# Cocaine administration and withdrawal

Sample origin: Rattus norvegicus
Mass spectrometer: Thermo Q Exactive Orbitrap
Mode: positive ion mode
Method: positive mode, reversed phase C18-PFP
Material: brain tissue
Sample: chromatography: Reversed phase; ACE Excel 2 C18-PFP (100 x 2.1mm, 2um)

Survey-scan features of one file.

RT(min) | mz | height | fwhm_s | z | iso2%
0.62 | 178.2 | 1.4e5 | 5 | - | -
0.63 | 175.2 | 5.7e6 | 2 | 1 | -
0.63 | 156.2 | 1.5e6 | 4 | 1 | -
0.63 | 128.1 | 2.1e5 | 1 | - | -
0.63 | 197.2 | 1.5e5 | 1 | - | -
0.64 | 104.2 | 2.3e7 | 2 | 1 | 2
0.64 | 266.2 | 3.0e5 | 2 | - | -
0.64 | 224.2 | 3.5e5 | 2 | 1 | 9
0.64 | 133.2 | 1.7e5 | 2 | - | -
0.65 | 90.1 | 2.7e7 | 2 | 1 | -
0.65 | 178.9 | 8.4e5 | 2 | - | -
0.65 | 216.1 | 4.9e5 | 2 | 1 | -
0.65 | 184.1 | 3.8e5 | 2 | - | -
0.65 | 215.0 | 3.6e5 | 2 | - | -
0.65 | 151.1 | 2.3e5 | 2 | - | -
0.66 | 277.0 | 8.8e5 | 2 | 1 | -
0.66 | 270.0 | 5.5e5 | 2 | 1 | 10
0.66 | 107.9 | 1.3e5 | 2 | - | -
0.66 | 258.2 | 5.5e6 | 2 | 1 | 2
0.66 | 162.2 | 4.7e6 | 1 | 1 | -
0.66 | 120.1 | 2.6e6 | 2 | - | -
0.66 | 132.2 | 2.5e5 | 2 | - | -
0.66 | 276.2 | 2.2e5 | 2 | - | -
0.66 | 299.8 | 2.0e5 | 2 | - | -
0.67 | 148.1 | 8.5e6 | 2 | 1 | 5
0.67 | 334.8 | 4.7e5 | 3 | 1 | -
0.67 | 327.7 | 3.5e5 | 2 | 1 | 18
0.67 | 306.9 | 2.4e5 | 3 | 1 | -
0.67 | 291.2 | 1.4e5 | 2 | 1 | -
0.67 | 198.2 | 4.6e5 | 3 | 1 | -
0.67 | 207.9 | 1.8e5 | 3 | - | -
0.68 | 252.1 | 5.2e5 | 2 | 1 | -
0.68 | 121.2 | 4.9e5 | 2 | 1 | -
0.69 | 166.1 | 1.2e6 | 2 | 1 | 7
0.69 | 169.2 | 4.6e5 | 3 | - | -
0.69 | 205.2 | 2.0e5 | 4 | 1 | -
0.69 | 349.9 | 1.6e5 | 2 | 1 | 19
0.69 | 188.0 | 1.4e5 | 4 | - | -
0.69 | 248.1 | 1.4e5 | 2 | - | -
0.69 | 286.0 | 1.3e6 | 2 | 1 | -
0.69 | 278.9 | 1.0e6 | 2 | 1 | 10
0.69 | 118.2 | 8.6e5 | 2 | 1 | -
0.69 | 170.1 | 4.8e5 | 3 | 1 | 5
0.69 | 285.1 | 2.8e5 | 2 | - | -
0.69 | 465.7 | 2.3e5 | 2 | 1 | 11
0.69 | 472.8 | 1.9e5 | 2 | 1 | -
0.69 | 383.7 | 1.4e5 | 2 | - | -
0.71 | 146.2 | 7.7e5 | 2 | - | -
0.71 | 99.1 | 4.9e5 | 2 | - | -
0.71 | 153.1 | 2.8e5 | 2 | - | -
0.71 | 222.0 | 2.3e5 | 5 | 1 | -
0.71 | 197.0 | 1.6e5 | 3 | - | -
0.71 | 131.1 | 1.6e5 | 2 | - | -
0.71 | 191.0 | 1.4e6 | 2 | 1 | 2
0.71 | 440.8 | 9.5e5 | 2 | 1 | 5
0.71 | 282.2 | 3.8e5 | 2 | 1 | 15
0.71 | 310.1 | 2.8e5 | 2 | 1 | -
0.71 | 127.2 | 2.6e5 | 2 | 1 | 14
0.71 | 173.1 | 2.5e5 | 3 | - | -
0.71 | 538.6 | 2.1e5 | 3 | 1 | -
0.71 | 880.5 | 1.4e5 | 3 | 1 | 13
0.72 | 93.1 | 1.2e7 | 8 | 1 | 1
0.72 | 111.0 | 1.3e6 | 9 | 1 | 3
0.72 | 104.2 | 1.1e6 | 2 | 1 | -
0.72 | 185.0 | 9.0e5 | 3 | - | -
0.72 | 110.3 | 8.9e5 | 11 | - | -
0.72 | 124.9 | 5.3e5 | 14 | - | -
0.72 | 782.7 | 4.7e5 | 2 | 1 | 7
0.72 | 684.8 | 2.3e5 | 2 | 1 | 17
0.72 | 360.0 | 2.0e5 | 5 | - | -
0.72 | 514.9 | 1.4e5 | 2 | 1 | 11
0.73 | 157.1 | 1.1e6 | 2 | 1 | -
0.73 | 203.2 | 5.3e5 | 2 | 1 | -
0.73 | 342.9 | 1.3e5 | 5 | - | -
0.73 | 162.2 | 3.9e5 | 3 | - | -
0.74 | 116.1 | 3.4e7 | 2 | 1 | -
0.74 | 230.9 | 9.6e5 | 2 | 1 | 4
0.74 | 207.8 | 5.2e5 | 2 | 1 | -
0.74 | 230.3 | 1.7e5 | 4 | - | -
0.74 | 176.0 | 1.3e5 | 2 | - | -
0.74 | 337.0 | 1.3e5 | 2 | 1 | 11
0.78 | 352.8 | 3.5e5 | 2 | 1 | 4
0.79 | 272.0 | 5.0e5 | 2 | 1 | 4
0.79 | 508.8 | 3.3e5 | 2 | 1 | 6
0.79 | 198.1 | 2.8e5 | 3 | 1 | -
0.79 | 606.7 | 2.0e5 | 2 | 1 | 4
0.80 | 175.1 | 1.3e6 | 3 | - | -
0.80 | 602.8 | 2.7e5 | 3 | 1 | -
0.80 | 758.7 | 1.6e5 | 2 | 1 | 11
0.81 | 504.7 | 2.8e5 | 3 | 1 | 5
0.81 | 486.7 | 1.9e5 | 2 | 1 | 7
0.82 | 521.9 | 3.8e5 | 3 | 1 | 6
0.82 | 168.2 | 1.5e5 | 3 | - | -
0.83 | 176.2 | 1.5e6 | 2 | 1 | -
0.83 | 306.1 | 2.0e5 | 2 | 1 | 3
0.84 | 255.0 | 1.4e6 | 2 | 1 | 2
0.86 | 150.1 | 1.1e6 | 2 | 1 | 16
0.86 | 198.1 | 1.2e5 | 3 | - | -
0.87 | 102.2 | 1.7e5 | 11 | - | -
0.88 | 135.1 | 1.3e5 | 3 | - | -
0.88 | 228.1 | 6.0e5 | 2 | 1 | 3
0.89 | 666.8 | 5.8e5 | 2 | 1 | 7
0.89 | 683.9 | 4.2e5 | 2 | 1 | 9
0.90 | 278.1 | 8.2e5 | 3 | 1 | 4
0.90 | 160.2 | 3.3e5 | 2 | 1 | -
0.90 | 219.2 | 2.2e5 | 2 | 1 | -
0.92 | 136.1 | 2.2e5 | 2 | 1 | -
0.92 | 141.1 | 1.2e5 | 2 | 1 | -
0.93 | 174.1 | 5.5e5 | 2 | - | -
0.93 | 130.8 | 1.7e5 | 2 | - | -
0.94 | 207.0 | 1.4e5 | 3 | 1 | -
0.95 | 118.1 | 4.1e7 | 2 | 1 | 1
0.95 | 234.9 | 1.9e6 | 2 | 1 | 2
0.95 | 784.0 | 8.5e5 | 2 | 1 | 7
0.95 | 209.8 | 4.5e5 | 3 | 1 | -
0.95 | 234.1 | 2.5e5 | 2 | - | -
0.95 | 209.2 | 1.2e5 | 2 | - | -
0.96 | 146.2 | 7.5e5 | 2 | 1 | -
0.96 | 244.1 | 3.2e5 | 2 | 1 | -
1.00 | 219.1 | 1.4e5 | 2 | 1 | 19
1.01 | 130.1 | 1.5e6 | 2 | 1 | 2
1.01 | 217.1 | 2.2e5 | 2 | 1 | -
1.02 | 113.1 | 7.3e5 | 2 | - | -
1.02 | 104.2 | 3.3e5 | 2 | 1 | -
1.03 | 189.2 | 2.3e5 | 3 | 1 | -
1.03 | 324.0 | 3.2e5 | 2 | 1 | -
1.03 | 245.0 | 2.6e5 | 2 | 1 | 22
1.05 | 828.8 | 6.6e5 | 4 | 1 | 9
1.05 | 845.9 | 3.6e5 | 4 | 1 | 11
1.05 | 167.1 | 1.6e5 | 3 | - | -
1.06 | 256.1 | 1.6e5 | 2 | 1 | -
1.07 | 170.1 | 8.8e6 | 2 | 1 | 1
1.07 | 204.2 | 2.7e5 | 2 | - | -
1.07 | 998.0 | 1.4e5 | 2 | 1 | -
1.08 | 130.2 | 3.1e5 | 2 | - | -
1.08 | 185.0 | 2.6e5 | 2 | - | -
1.08 | 91.2 | 2.6e5 | 3 | - | -
1.08 | 109.1 | 1.4e5 | 3 | - | -
1.09 | 169.1 | 1.5e6 | 2 | - | -
1.09 | 336.8 | 5.5e5 | 2 | 1 | -
1.09 | 504.5 | 3.4e5 | 3 | 1 | 9
1.09 | 672.3 | 3.0e5 | 3 | 1 | 8
1.10 | 124.1 | 2.0e6 | 2 | - | -
1.10 | 153.1 | 2.2e7 | 2 | 1 | 4
1.10 | 304.7 | 2.1e5 | 1 | 1 | 9
1.10 | 488.5 | 1.8e5 | 2 | 1 | -
1.11 | 301.8 | 1.6e5 | 2 | 1 | 22
1.12 | 150.1 | 1.2e7 | 1 | 1 | -
1.12 | 297.7 | 3.7e5 | 1 | 1 | -
1.12 | 102.2 | 2.1e5 | 20 | - | -
1.12 | 300.8 | 1.8e5 | 1 | - | -
1.12 | 316.8 | 1.5e5 | 3 | 1 | -
1.13 | 149.0 | 2.0e6 | 3 | - | -
1.13 | 990.9 | 2.1e5 | 3 | 1 | 22
1.13 | 316.9 | 1.8e5 | 3 | 1 | -
1.13 | 280.1 | 4.1e6 | 2 | 1 | 6
1.13 | 137.1 | 3.0e6 | 2 | 1 | -
1.13 | 166.0 | 1.2e6 | 4 | 1 | 4
1.13 | 247.2 | 6.0e5 | 2 | 1 | -
1.13 | 123.1 | 2.7e5 | 2 | - | -
1.13 | 230.2 | 2.4e5 | 2 | 1 | -
1.13 | 131.1 | 1.8e5 | 4 | - | -
1.13 | 180.9 | 1.7e5 | 3 | - | -
1.13 | 273.0 | 1.7e5 | 1 | 1 | 17
1.14 | 114.2 | 7.5e5 | 2 | 1 | -
1.24 | 316.2 | 4.0e5 | 2 | 1 | 15
1.24 | 658.0 | 2.6e5 | 2 | - | -
1.24 | 739.0 | 2.3e5 | 3 | - | -
1.24 | 739.7 | 1.8e5 | 3 | - | -
1.24 | 346.2 | 1.3e5 | 2 | 1 | -
1.25 | 820.2 | 2.7e5 | 3 | - | -
1.26 | 971.9 | 1.5e5 | 2 | - | -
1.26 | 977.2 | 1.3e5 | 2 | - | -
1.27 | 153.1 | 2.5e6 | 2 | 1 | -
1.27 | 304.9 | 4.2e5 | 2 | 1 | 4
1.27 | 202.2 | 2.5e5 | 2 | 1 | 14
1.28 | 312.1 | 4.9e5 | 3 | 1 | 7
1.28 | 259.0 | 3.3e5 | 3 | 1 | -
1.28 | 281.9 | 2.2e5 | 2 | 1 | -
1.28 | 124.2 | 6.0e5 | 3 | - | -
1.28 | 139.0 | 4.4e5 | 2 | 1 | -
1.28 | 107.1 | 3.6e5 | 2 | - | -
1.28 | 221.1 | 2.3e5 | 2 | 1 | -
1.28 | 391.0 | 1.9e5 | 2 | 1 | 13
1.28 | 332.1 | 1.4e5 | 3 | 1 | -
1.29 | 225.1 | 1.8e6 | 2 | 1 | 4
1.29 | 161.9 | 2.5e5 | 2 | - | -
1.29 | 348.1 | 2.5e5 | 2 | 1 | -
1.29 | 241.2 | 2.5e5 | 10 | - | -
1.29 | 353.7 | 1.8e5 | 2 | 1 | 3
1.29 | 223.1 | 1.6e5 | 3 | - | -
1.29 | 130.1 | 1.0e6 | 2 | - | -
1.29 | 147.0 | 3.1e5 | 2 | - | -
1.30 | 288.8 | 2.1e5 | 2 | - | -
1.32 | 233.2 | 2.4e5 | 2 | 1 | 9
1.32 | 374.0 | 1.5e5 | 2 | - | -
1.32 | 186.1 | 6.2e6 | 2 | 1 | 1
1.32 | 673.1 | 5.1e5 | 3 | - | -
1.32 | 429.0 | 2.1e5 | 2 | - | -
1.33 | 429.8 | 1.1e6 | 2 | 1 | 4
